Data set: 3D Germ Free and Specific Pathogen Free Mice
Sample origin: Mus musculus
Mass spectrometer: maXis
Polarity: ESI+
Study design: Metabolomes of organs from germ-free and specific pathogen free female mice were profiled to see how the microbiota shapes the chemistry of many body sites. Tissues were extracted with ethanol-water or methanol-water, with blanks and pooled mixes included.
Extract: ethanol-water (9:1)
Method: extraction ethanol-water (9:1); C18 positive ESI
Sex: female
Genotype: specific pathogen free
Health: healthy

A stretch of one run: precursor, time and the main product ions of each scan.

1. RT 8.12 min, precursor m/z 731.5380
125.0224 84
131.0865 110
139.0842 148
141.1713 118
164.9290 66
184.0750 1000
185.0852 78
261.1730 86
268.9692 88
282.8526 112
348.2083 148
375.2544 84
376.1599 92
377.2604 367
378.2697 333
379.2755 246
380.2693 102
382.3693 70
421.1500 78
437.1891 102
438.8538 78
481.2003 106
491.1056 88
530.8928 68
545.3488 68
556.7062 110
556.8938 72
564.3491 68
584.3041 118
586.9644 90
589.5582 70
601.0381 80
634.4586 128
669.4054 78
717.1859 78
727.4052 68

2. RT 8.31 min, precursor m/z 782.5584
146.9801 129
176.0649 155
184.0719 1000
185.0795 121
210.0455 171
307.0865 115
343.2143 121
345.2095 96
361.9918 101
386.0155 180
389.3081 98
421.3246 121
429.2445 157
461.4566 135
478.3213 177
481.4087 129
484.7335 96
489.2870 107
496.3298 191
501.3111 126
523.8572 135
528.5402 135
543.4090 104
570.2094 124
600.5002 107
612.3127 194
660.8530 112
664.1274 163
691.3883 115
721.4863 183
722.4850 101
725.5626 98
740.0734 115
779.5027 166
779.5774 121
780.5013 124

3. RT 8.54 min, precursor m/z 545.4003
147.1183 104
162.0568 84
178.0171 56
193.0412 88
198.0362 61
230.1292 64
242.2751 73
270.2322 81
270.2812 75
279.1736 73
286.8481 100
329.2731 61
343.1963 37
346.9850 78
355.9025 96
365.6701 45
416.2970 73
422.7462 43
447.8392 72
485.1412 67
487.3811 83
489.2832 65
499.3820 92
503.3433 62
507.3491 105
511.3264 43
527.0247 48
535.5791 54
536.2003 67
541.5439 88
543.4051 46
543.5394 45
545.4037 1000

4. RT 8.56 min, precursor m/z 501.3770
155.0166 69
181.0748 53
183.0274 86
209.0128 39
237.9597 77
239.2370 72
295.2514 42
311.7233 55
317.0878 57
319.1442 93
319.1832 46
321.1431 78
325.1954 57
339.2343 93
341.2070 60
349.2029 107
359.2592 89
379.4167 38
416.1997 55
437.0267 53
457.2680 89
457.5115 64
458.2856 57
473.3354 60
497.3451 50
498.3474 69
499.2664 53
501.3756 1000

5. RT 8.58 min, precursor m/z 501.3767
96.0809 126
171.0659 118
174.9933 112
189.0163 90
193.0053 76
201.1224 122
213.0440 98
237.0224 110
249.1739 112
256.8476 88
264.8544 88
269.0702 120
299.0241 66
339.3553 46
371.1682 80
381.1961 120
432.8026 88
434.1725 72
438.0123 58
458.2748 128
475.9642 66
499.3643 68
501.3755 1000

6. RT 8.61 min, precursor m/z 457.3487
105.0512 91
109.0991 80
121.1039 77
135.0049 94
139.1075 100
140.0658 84
155.0067 94
165.0183 93
177.0187 78
184.0670 64
185.9949 82
192.0042 59
237.1479 41
240.2436 70
283.2638 93
313.2816 96
337.9762 111
343.2222 59
344.2246 75
367.1771 55
371.2257 75
410.3403 100
412.2633 71
412.4288 52
414.0209 43
455.2100 59
455.3343 91
457.3493 1000

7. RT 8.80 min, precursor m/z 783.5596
69.0829 64
108.0344 77
124.9978 77
146.9809 74
157.1199 76
184.0738 1000
184.1026 85
185.0770 69
264.2690 66
304.0082 69
313.2658 69
330.1971 68
393.2394 64
396.2607 68
409.1048 69
412.9737 77
419.2426 69
470.8043 64
513.0628 76
519.2544 73
523.0663 62
599.5000 112
600.5259 73
603.5131 91
604.4634 68
607.4631 91
635.8055 65
659.4235 62
662.7047 78
666.4815 66
700.4662 66
723.4783 118
725.4863 80
779.5775 77
781.5212 66
781.6157 65

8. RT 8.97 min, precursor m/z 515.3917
141.0507 200
210.0456 144
228.2362 88
255.0506 86
258.7688 56
261.1726 135
273.1284 146
313.3430 74
315.1825 77
317.1690 70
347.0144 123
347.2737 95
368.1410 109
377.1353 74
377.3052 114
379.6991 100
389.0641 95
400.2831 97
405.3539 84
417.2544 116
419.2749 104
439.3066 111
469.3086 167
475.4002 81
479.2611 72
479.3568 93
488.4170 93
495.2235 67
497.1585 91
499.3638 111
510.4184 72
513.3688 102
513.4003 118
513.4409 123
515.3931 1000

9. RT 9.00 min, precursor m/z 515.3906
156.0974 91
239.2406 210
257.2556 77
257.7465 48
258.2478 135
259.7065 135
260.1840 48
269.1383 75
273.1118 121
283.2679 204
284.2680 103
287.0903 83
301.1346 105
328.8148 75
337.2452 67
349.2879 48
359.2098 79
363.1653 77
374.2840 83
383.3099 69
387.1998 81
387.7516 89
389.2679 109
401.3058 103
402.1704 73
412.1619 91
414.7366 73
455.2985 67
457.3240 63
509.6013 105
512.4908 63
513.3011 105
513.8687 57
515.3904 1000

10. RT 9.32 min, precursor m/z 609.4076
87.0427 790
117.0908 540
177.1133 737
203.1246 724
216.9290 553
229.1444 790
233.1700 724
257.1410 513
261.1666 697
273.0171 763
279.1538 697
283.1168 619
299.1446 605
302.8278 540
307.1951 631
371.2527 553
377.2981 724
385.2706 619
396.3601 869
399.2424 987
403.7513 1000
407.2899 513
435.1466 869
438.9449 579
447.3012 684
449.8399 1000
508.3958 579
551.3349 684
571.3737 671
583.1467 645
589.4183 671
592.5739 540
606.4598 619
607.4343 842

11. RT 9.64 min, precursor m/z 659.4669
87.0428 186
136.0600 134
145.0950 122
151.0158 148
200.0720 155
229.1379 177
237.1231 120
256.2742 144
271.9534 118
277.2039 115
284.8145 129
299.1922 129
312.2847 186
313.3008 122
363.1728 151
387.2702 120
410.9843 122
420.7862 144
423.3018 122
439.2005 200
439.2482 113
461.7599 122
491.4043 115
495.2678 1000
495.3527 122
531.2537 127
540.8450 108
546.3649 125
551.3289 511
551.5345 162
566.1582 104
607.3909 200
607.4871 160
657.3726 115
657.9027 120
659.4652 586

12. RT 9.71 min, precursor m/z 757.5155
97.0458 90
117.0907 74
132.1012 86
143.1051 69
157.1050 93
162.9082 91
175.1399 141
184.0722 1000
186.1272 93
190.8984 63
215.1439 96
216.1423 81
233.1783 84
244.8687 69
263.2328 70
423.9814 84
429.1585 67
429.3074 62
431.1870 69
443.7763 91
483.3345 84
496.3835 62
516.8701 79
523.3756 67
524.3447 83
608.4337 66
664.5740 70
698.0168 117
737.5024 69
753.4862 67
755.0312 62

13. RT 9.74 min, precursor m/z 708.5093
134.0203 71
175.1351 78
184.0737 208
189.0762 87
280.8431 80
283.8258 69
285.8118 60
306.2198 60
360.8506 59
397.6546 59
437.2217 65
440.2004 64
451.6750 59
469.1449 58
492.8155 73
492.9037 65
495.2662 359
496.2710 120
497.2763 105
551.3283 718
551.3829 88
552.3283 435
607.3890 1000
607.5019 86
608.3911 204
609.2228 86
609.4001 59
663.4545 496
663.5899 59
664.4586 196
664.5837 93
665.4571 106
665.5682 59
687.5104 60
705.4516 106
705.5051 66

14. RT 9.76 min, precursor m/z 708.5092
125.0044 160
184.0718 264
235.1254 96
260.9477 91
291.2378 91
321.1499 89
351.1256 86
370.0236 92
374.1033 89
381.8363 96
409.3320 91
441.1709 91
462.4693 86
495.2649 547
495.3135 170
495.3632 102
496.2706 260
501.9167 87
547.3783 91
551.3284 770
551.4133 112
552.3318 338
552.4173 102
591.9294 119
607.3878 1000
607.4479 112
607.4822 127
608.3911 369
609.4156 140
609.6147 92
663.4534 657
664.2762 86
664.4587 743
665.4607 122
666.6607 86
683.4405 87

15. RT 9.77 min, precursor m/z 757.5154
94.0650 99
117.0924 276
145.0831 102
175.1363 124
184.0725 1000
184.1012 201
186.1205 137
200.1171 85
215.1379 119
226.9496 84
229.1379 100
233.1706 166
244.1656 249
273.1822 129
302.2153 110
313.1917 97
314.1986 82
364.2874 102
371.2406 92
447.2794 87
457.1880 100
457.2815 117
466.3590 90
505.3874 82
543.3906 102
551.3386 104
619.1246 87
669.4506 110
669.9238 95
670.9172 110
686.4319 90
738.4954 85
748.7676 97
755.2217 89
755.5768 84
757.5189 594

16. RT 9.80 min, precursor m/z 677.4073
83.0830 110
101.0597 101
108.0529 136
115.0774 132
118.0714 107
140.0680 138
184.8865 123
227.1286 121
229.1440 121
285.8623 103
300.7898 105
322.8586 151
337.2782 123
369.8096 123
373.3464 116
439.1978 189
463.2991 105
469.7135 103
495.2665 401
496.2680 340
507.3686 143
547.7692 103
551.3265 688
552.3314 491
552.4246 103
607.3895 1000
607.4896 127
608.3944 322
608.4725 112
623.8177 101
631.2622 118
631.4520 101
663.4531 871
664.4537 301
675.4402 149
677.4091 460

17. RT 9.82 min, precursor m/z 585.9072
80.9480 938
82.9454 693
99.0812 491
106.9688 430
115.0731 579
117.0895 562
157.1207 1000
162.9116 562
167.0443 597
169.0542 570
176.0651 640
206.1488 482
211.0986 430
245.1144 456
246.8229 623
269.0244 456
273.0496 421
295.1933 482
297.2152 649
299.1855 474
300.1835 535
300.8058 526
313.3045 482
314.2834 702
361.1794 412
397.1793 526
440.8163 447
537.5681 570
555.4025 491
582.3625 438
582.8637 982
583.2229 535
583.3596 605
583.4079 491
583.8704 991
584.3756 447

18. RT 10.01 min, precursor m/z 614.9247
103.9963 480
111.8821 527
145.0879 520
157.1221 1000
163.1365 590
169.1937 417
177.1188 457
184.8822 543
186.0733 417
200.1255 370
203.0863 441
203.1316 370
204.0846 409
206.1487 449
226.9467 536
233.1757 354
266.0687 480
266.8961 370
270.9284 346
277.0616 378
282.2808 331
308.3419 433
310.8392 339
313.2164 488
329.2187 402
403.1557 331
446.8802 386
489.2871 370
553.1932 370
582.3588 339
589.3884 425
596.4213 378
611.3836 339
611.8745 567
612.3965 606
613.3847 614

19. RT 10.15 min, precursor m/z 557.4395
73.0286 114
107.9683 130
117.0907 128
124.0862 128
125.0935 109
153.0528 59
194.0340 93
242.8758 91
284.8136 203
301.1763 96
302.0601 91
332.9953 144
346.9295 80
351.0441 87
357.1487 71
357.4267 128
358.1524 96
369.2138 66
380.3275 96
411.3556 157
420.3587 148
432.7281 107
467.3818 100
487.8113 105
499.2576 134
515.3012 148
522.2758 68
537.9879 105
545.3856 100
554.7892 102
555.3466 96
555.4074 93
557.4391 1000

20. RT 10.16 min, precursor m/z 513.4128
96.9245 102
120.9836 79
153.1217 82
156.1522 64
175.0511 80
206.1375 95
228.2304 121
241.0114 80
246.2896 80
251.1515 79
274.2730 69
283.1835 106
283.2589 139
284.8116 77
308.8101 97
330.8297 80
338.8245 106
343.1190 102
347.1073 80
354.8158 128
359.1990 90
377.2940 104
386.9813 66
399.8223 95
408.3173 73
413.2769 101
415.8033 71
441.3802 93
452.3474 80
453.8114 88
469.3090 95
473.3484 124
496.9728 122
510.5492 69
511.3647 126
513.4109 1000

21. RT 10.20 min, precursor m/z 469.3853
112.0567 110
154.0800 73
177.1720 76
196.1051 67
214.0403 65
222.0385 65
224.1108 40
245.1145 49
249.1111 60
252.8871 43
254.2482 58
257.0897 43
270.2406 87
280.1309 59
285.8188 51
295.9212 37
298.1996 63
301.9598 81
302.6753 48
318.7926 45
352.1510 77
360.3224 71
381.7900 45
393.3222 44
421.2149 55
423.8013 55
426.7980 48
456.1518 58
461.7475 69
463.4021 71
466.3680 63
467.3642 80
469.3874 1000

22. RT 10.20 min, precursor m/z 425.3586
140.9611 106
142.9672 194
172.9952 106
182.8902 103
184.8904 114
186.0219 158
222.9755 103
235.1012 103
242.2875 88
259.1304 109
282.2743 90
287.1646 142
321.1501 191
324.3386 129
343.2184 114
357.1485 106
381.2658 140
425.3561 1000

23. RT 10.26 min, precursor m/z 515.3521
115.9641 101
184.8822 64
185.8864 71
193.1267 76
215.1235 72
242.8571 62
264.8963 66
283.2569 84
284.2682 86
284.8349 89
287.0534 79
288.1558 71
300.1146 64
307.2505 77
318.7890 62
325.8157 118
328.2602 59
336.7928 62
354.8269 69
363.7856 84
366.8074 76
367.1082 74
367.9047 106
381.7971 96
409.4868 89
411.2022 103
412.8242 86
444.7985 72
462.9742 74
467.4460 74
471.7407 61
471.7925 145
512.5091 61
513.3284 59
513.4150 470
515.3500 1000

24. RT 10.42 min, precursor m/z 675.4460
83.0632 190
87.0411 184
115.0754 228
117.0975 282
132.9869 210
157.1225 619
177.1245 260
181.9442 200
186.1224 178
195.1488 210
203.1267 317
206.8974 219
214.1335 241
216.1658 238
216.9284 308
235.1647 254
255.1652 200
270.9648 190
271.1710 203
288.1864 213
311.1832 222
339.1602 181
340.7960 194
342.2250 232
344.7634 232
352.8902 181
366.0163 190
371.2756 200
373.9616 184
507.3814 184
513.4009 194
654.4361 194
658.6484 184
673.0103 273
673.4857 241
675.4485 1000

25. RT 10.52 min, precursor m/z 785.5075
87.0457 582
88.0472 166
90.9772 145
107.9682 140
115.0756 189
117.0928 140
124.0882 181
158.1206 151
176.0280 145
184.0728 232
200.1191 362
201.1180 156
203.1277 275
215.1408 263
233.1726 143
261.1705 143
262.1770 168
273.2663 148
279.1833 186
287.1846 189
315.8640 184
400.2234 158
412.8119 145
445.2784 166
457.3708 138
467.8025 168
472.2112 145
475.3568 148
531.3363 173
551.2546 143
604.5398 156
782.5510 222
783.0529 151
783.0942 140
783.5412 212
785.5159 1000

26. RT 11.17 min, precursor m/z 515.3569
149.1387 145
162.0546 107
176.0665 114
177.0480 121
184.8878 110
189.0548 103
206.9005 105
226.9472 103
256.2615 119
257.2623 74
278.9682 76
281.2871 76
286.8116 85
286.9900 94
289.7986 81
295.9115 109
303.1256 80
323.1630 72
326.8075 83
336.8036 99
337.8049 87
343.8159 78
358.3298 81
363.2496 74
363.7931 118
375.7247 90
379.8124 81
405.3669 74
411.2777 96
439.2910 81
451.9846 80
462.2825 90
469.3071 152
490.8110 74
513.4095 175
515.3533 1000

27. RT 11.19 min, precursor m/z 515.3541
83.0815 96
118.0826 96
128.9562 103
137.0571 123
162.9036 55
172.9827 76
174.9938 103
175.0174 70
240.8547 115
242.9230 82
254.8865 115
259.0417 82
260.2364 60
273.9414 107
283.2655 117
284.2658 92
309.8109 62
319.7882 129
337.8163 70
353.7991 66
379.7780 86
381.8085 133
408.7886 86
426.8035 92
448.3328 82
451.0011 62
455.8392 64
458.2487 129
460.1912 58
487.3518 88
512.3264 94
512.5288 84
513.4188 88
513.4608 86
513.5120 125
515.3566 1000

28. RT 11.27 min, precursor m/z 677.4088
80.9499 136
90.9755 221
118.0975 179
127.0398 120
132.9893 125
134.0182 138
135.0008 153
158.8065 168
158.9644 114
160.0288 127
181.9347 144
184.8933 151
186.1225 129
200.9563 116
207.0949 116
223.1391 175
226.9509 177
232.8939 131
244.1665 147
247.7234 116
285.8091 112
312.0501 147
330.8408 123
343.1141 158
344.8522 114
347.1706 116
359.2031 118
555.3799 118
640.4161 118
640.8984 125
648.7939 136
653.4453 127
673.4233 131
675.4572 306
675.5245 182
677.4121 1000

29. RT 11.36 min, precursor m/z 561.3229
90.9745 120
106.9546 145
162.0480 111
166.0927 136
166.9700 122
177.0161 129
184.8879 113
195.1014 129
228.9248 150
242.8419 143
308.2996 108
316.7095 111
322.9627 106
332.9557 120
336.1699 113
358.7624 108
359.1465 154
372.9861 108
397.0293 129
403.8512 150
435.0970 136
451.0002 97
457.2611 101
469.3137 108
470.3177 115
473.2753 150
503.2947 101
511.2685 97
516.3240 101
536.3481 104
558.2223 129
559.3776 643
559.4586 113
559.5153 1000
559.5898 124
561.3251 744

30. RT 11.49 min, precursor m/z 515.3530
88.0752 86
115.9620 86
135.0025 97
142.9743 110
149.0583 97
158.0182 115
158.9642 132
162.9995 167
176.0641 159
184.8857 203
242.8497 128
254.0422 90
264.8511 150
265.2427 126
280.8766 93
281.2999 95
283.1165 110
283.2630 101
289.7913 134
291.2007 141
310.8219 93
311.2812 112
315.2780 117
333.1294 95
336.8003 101
337.8079 141
348.1857 101
419.6742 117
454.1755 88
470.3300 211
477.0098 112
513.2700 115
513.3466 95
513.3968 99
513.4299 93
515.3541 1000

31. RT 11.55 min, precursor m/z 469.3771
90.9790 544
99.0414 482
104.9857 430
128.9668 605
129.1565 395
141.9561 324
150.9741 351
169.9260 290
175.0060 351
176.0674 404
181.9153 333
197.1164 438
200.9500 491
206.9111 614
209.1129 474
216.9257 290
276.8230 456
282.9654 368
287.1673 842
288.1721 281
289.0670 421
291.9808 430
298.9615 386
329.0091 474
383.2860 342
402.2974 254
403.1032 237
407.7300 430
412.3631 290
431.2314 482
453.0738 219
467.2345 368
467.3991 430
467.4536 342
469.3793 1000

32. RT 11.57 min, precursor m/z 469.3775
82.9472 863
90.9753 1000
104.9736 890
131.0044 562
135.0116 671
176.0579 548
181.9451 836
200.8291 630
202.0733 685
205.1025 959
223.0941 479
273.0067 534
283.0862 932
283.2567 589
287.1737 890
288.1771 753
301.1794 562
327.0330 548
328.1555 685
334.9602 616
336.2348 575
352.2701 685
359.8204 507
363.3660 521
388.2919 521
397.3177 466
401.2301 452
409.2130 698
415.0240 466
425.2959 548
427.2823 603
430.4645 630
446.6658 616
462.4864 822
467.2867 849
467.4027 616

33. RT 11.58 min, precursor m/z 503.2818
107.9847 119
134.0179 106
148.0285 80
158.9666 119
162.0541 95
176.0597 69
182.9681 90
234.8816 103
249.8487 101
249.9335 69
262.9456 103
279.0305 93
299.0169 90
307.0552 71
341.1992 75
359.2362 101
365.0200 75
377.1391 76
385.2505 82
399.2389 188
399.2854 82
413.2438 86
415.1091 112
415.9641 103
416.7753 82
432.3390 80
445.1505 86
457.2802 211
457.3580 99
458.2855 106
462.7386 104
485.2282 97
501.3378 138
501.3839 93
501.4625 198
503.2812 1000

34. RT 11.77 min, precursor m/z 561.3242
80.9480 196
90.9734 94
107.9640 101
158.9630 130
168.8965 140
176.0623 261
183.0594 114
191.0300 150
198.8633 101
216.9194 123
217.0460 111
226.9496 167
227.2012 142
242.0305 104
249.3054 97
254.9457 128
254.9933 111
266.9188 157
272.3043 174
329.2150 130
338.0962 142
353.8013 121
358.9724 99
436.3491 104
437.1936 116
452.7951 126
479.2695 94
486.1481 97
515.3206 167
517.3215 210
546.9736 159
559.3743 507
559.5131 1000
559.5988 167
559.7944 97
561.3318 705

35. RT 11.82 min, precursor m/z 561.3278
47.0489 107
90.9770 139
125.0742 99
158.9643 123
160.9639 93
168.0411 99
180.9155 107
184.8888 129
191.0232 121
192.0521 127
217.0476 91
219.0083 91
226.9545 95
245.0413 137
271.1986 95
275.0291 97
282.9310 99
341.2678 133
356.9216 121
362.9519 111
390.1928 135
391.3599 113
427.9307 91
437.1873 97
446.2489 121
450.1205 97
452.7941 105
457.2634 107
478.8336 115
508.9903 97
516.3195 99
517.3434 93
559.1243 109
559.3848 743
559.5170 887
561.3271 1000

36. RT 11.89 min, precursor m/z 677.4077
90.9869 124
117.0930 126
158.9644 142
162.9997 128
182.8985 99
208.8866 133
216.0052 153
220.9737 122
234.9765 104
253.1467 135
254.8987 133
254.9844 140
256.9211 137
284.8387 101
287.1515 124
291.0688 115
300.0771 110
302.9835 108
312.9391 110
340.2130 146
345.9272 115
360.1003 149
429.9954 117
481.1873 110
488.9452 131
509.1985 140
511.1472 117
515.3218 135
543.2991 110
543.9340 101
599.0419 95
612.0338 97
631.4117 185
660.0065 128
675.4431 146
677.4104 1000

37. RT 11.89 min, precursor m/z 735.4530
87.0393 130
90.9755 126
102.0676 94
134.0896 108
140.0729 104
140.9684 100
158.9622 287
190.9838 112
206.9024 139
218.8778 92
226.9482 125
229.0030 92
258.1748 120
262.9397 92
267.0526 92
277.0588 94
287.8458 94
303.1566 104
304.9798 112
310.9660 94
312.0395 133
316.0766 130
318.2219 108
367.2345 106
398.9288 100
402.1592 98
403.1165 100
406.9491 98
419.0356 120
457.2951 129
477.3187 98
515.7505 94
520.9915 102
529.3689 98
691.0136 118
735.4537 1000

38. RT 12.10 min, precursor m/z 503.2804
90.9808 148
102.1254 139
131.0042 120
162.9980 186
169.9415 96
176.0647 132
184.8861 195
237.1105 115
244.8432 96
269.2292 144
276.0463 101
285.1295 127
287.0090 127
304.2744 118
311.1226 111
320.6686 106
320.8609 122
326.0698 99
353.2290 92
357.2566 162
361.1975 134
374.9567 101
394.9314 108
399.2353 139
400.1154 115
411.3021 141
453.1202 120
457.2741 577
458.2755 200
466.0492 108
498.8077 101
500.3495 108
501.2792 92
501.3470 226
501.3803 129
503.2850 1000

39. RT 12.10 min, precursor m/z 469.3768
65.0668 219
120.0014 234
175.9434 328
176.0436 406
184.8845 219
188.9584 167
200.9556 260
208.8887 260
210.9018 214
215.0355 281
222.9720 328
247.1222 286
285.8080 255
287.1673 318
318.9019 151
335.1744 177
336.9089 193
345.9999 167
353.2365 281
357.2791 365
385.1640 151
401.0304 266
401.3012 177
427.4173 130
438.0984 234
465.2728 307
466.3883 156
466.4312 156
466.5386 167
467.7029 120
469.3717 1000

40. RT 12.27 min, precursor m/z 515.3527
122.9815 92
130.9113 131
135.0026 125
159.9709 121
169.1655 100
170.9594 109
175.0354 86
176.0626 113
178.9706 86
201.1225 119
220.8022 83
228.2274 121
242.9781 104
244.9746 94
246.0491 142
252.8878 127
256.2627 86
256.9148 115
284.2718 81
295.8975 90
311.8849 90
315.1829 146
336.9099 109
351.4204 96
354.8193 100
380.6918 88
439.2405 136
447.2086 98
448.3064 142
453.7989 94
469.3113 98
473.2794 180
512.6535 92
513.3243 121
513.4004 83
515.3552 1000
